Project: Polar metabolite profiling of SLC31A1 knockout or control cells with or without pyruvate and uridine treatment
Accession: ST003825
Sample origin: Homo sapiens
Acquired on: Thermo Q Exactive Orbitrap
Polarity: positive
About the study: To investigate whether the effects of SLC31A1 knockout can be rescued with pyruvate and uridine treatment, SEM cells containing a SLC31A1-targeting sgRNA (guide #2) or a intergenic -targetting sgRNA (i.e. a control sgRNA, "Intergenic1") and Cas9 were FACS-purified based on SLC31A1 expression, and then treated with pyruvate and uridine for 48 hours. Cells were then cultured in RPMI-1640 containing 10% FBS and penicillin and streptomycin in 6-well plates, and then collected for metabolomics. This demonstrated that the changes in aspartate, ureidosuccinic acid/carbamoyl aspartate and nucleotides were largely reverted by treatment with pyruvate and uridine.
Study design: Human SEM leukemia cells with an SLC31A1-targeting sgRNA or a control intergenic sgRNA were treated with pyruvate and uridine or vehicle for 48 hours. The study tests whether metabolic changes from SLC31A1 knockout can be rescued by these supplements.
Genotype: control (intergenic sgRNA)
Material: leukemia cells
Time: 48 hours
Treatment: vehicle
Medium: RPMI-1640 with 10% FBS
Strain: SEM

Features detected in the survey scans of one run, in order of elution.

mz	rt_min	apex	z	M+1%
729.586	1.68	1.7e5	-	-
662.436	1.68	1.3e5	-	-
749.576	1.68	1.3e5	-	-
704.484	1.68	8.9e4	-	-
190.145	1.68	8.8e4	-	-
689.552	1.71	3.7e5	-	-
760.648	1.71	2.6e5	-	-
264.159	1.71	2.4e5	-	-
358.367	1.71	2.4e5	-	-
84.618	1.71	2.3e5	-	-
239.128	1.71	2.3e5	-	-
693.555	1.71	2.3e5	-	-
87.734	1.71	2.3e5	-	-
279.180	1.71	2.1e5	-	-
550.351	1.71	2.0e5	-	-
811.662	1.71	1.7e5	-	-
730.569	1.71	1.7e5	1	48
666.431	1.71	1.2e5	-	-
370.278	1.71	1.1e5	-	-
296.206	1.71	1.1e5	-	-
638.399	1.71	9.3e4	-	-
316.211	1.71	6.7e4	-	-
78.174	1.73	4.3e5	-	-
863.622	1.73	3.7e5	-	-
731.601	1.73	2.4e5	-	-
78.285	1.73	1.9e5	-	-
211.169	1.73	1.7e5	-	-
209.153	1.73	1.6e5	-	-
123.080	1.73	1.4e5	-	-
82.955	1.73	1.3e5	-	-
101.060	1.73	1.2e5	-	-
825.651	1.73	1.2e5	-	-
87.846	1.73	6.7e4	-	-
326.252	1.76	2.3e5	-	-
717.585	1.76	1.6e5	-	-
594.375	1.76	1.4e5	-	-
508.375	1.76	1.1e5	-	-
466.328	1.76	1.0e5	-	-
677.450	1.76	8.8e4	-	-
609.389	1.76	8.6e4	-	-
254.211	1.78	1.0e5	-	-
312.237	1.78	1.0e5	-	-
207.159	1.78	9.8e4	-	-
330.335	1.78	9.0e4	-	-
256.227	1.78	7.8e4	-	-
295.210	1.80	3.3e5	-	-
776.602	1.80	1.6e5	-	-
510.391	1.80	1.5e5	-	-
482.323	1.80	1.5e5	-	-
652.408	1.80	9.6e4	-	-
841.567	1.80	8.3e4	-	-
892.671	1.80	7.0e4	-	-
791.618	1.83	3.3e5	-	-
799.632	1.83	2.6e5	-	-
721.587	1.83	2.4e5	-	-
608.389	1.83	2.2e5	-	-
564.356	1.83	1.9e5	1	30
781.586	1.83	1.9e5	-	-
310.110	1.83	8.4e4	-	-
128.143	1.83	7.3e4	-	-
258.206	1.83	6.7e4	-	-
482.360	1.85	1.1e5	-	-
155.107	1.85	9.3e4	-	-
83.067	1.85	5.2e4	-	-
189.069	1.85	5.0e4	-	-
476.305	1.88	3.3e5	1	27
520.332	1.88	3.2e5	-	-
501.114	1.88	1.3e5	-	-
972.726	1.88	9.3e4	-	-
114.037	1.88	7.1e4	-	-
432.278	1.90	3.7e5	1	22
163.133	1.90	1.5e5	-	-
487.099	1.90	1.2e5	-	-
182.165	1.90	8.3e4	-	-
269.138	1.90	7.1e4	-	-
153.091	1.90	6.6e4	-	-
330.053	1.90	6.2e4	-	-
352.131	1.93	2.2e5	-	-
193.159	1.93	1.7e5	-	-
378.986	1.93	1.5e5	-	-
91.054	1.93	9.9e4	-	-
130.050	1.93	5.5e4	-	-
420.318	1.93	4.9e4	-	-
343.294	1.95	1.9e5	-	-
356.013	1.95	1.4e5	-	-
300.289	1.95	6.4e4	-	-
380.163	1.98	2.0e5	-	-
473.082	1.98	1.5e5	-	-
370.045	1.98	8.7e4	-	-
403.123	1.98	6.8e4	-	-
281.139	1.98	6.1e4	-	-
290.269	1.98	5.9e4	-	-
225.196	2.00	2.4e5	-	-
357.087	2.00	1.8e5	-	-
250.063	2.00	1.5e5	-	-
175.148	2.00	1.0e5	-	-
102.128	2.00	1.0e5	-	-
350.059	2.03	7.4e4	-	-
241.170	2.03	7.2e4	-	-
193.133	2.03	7.1e4	-	-
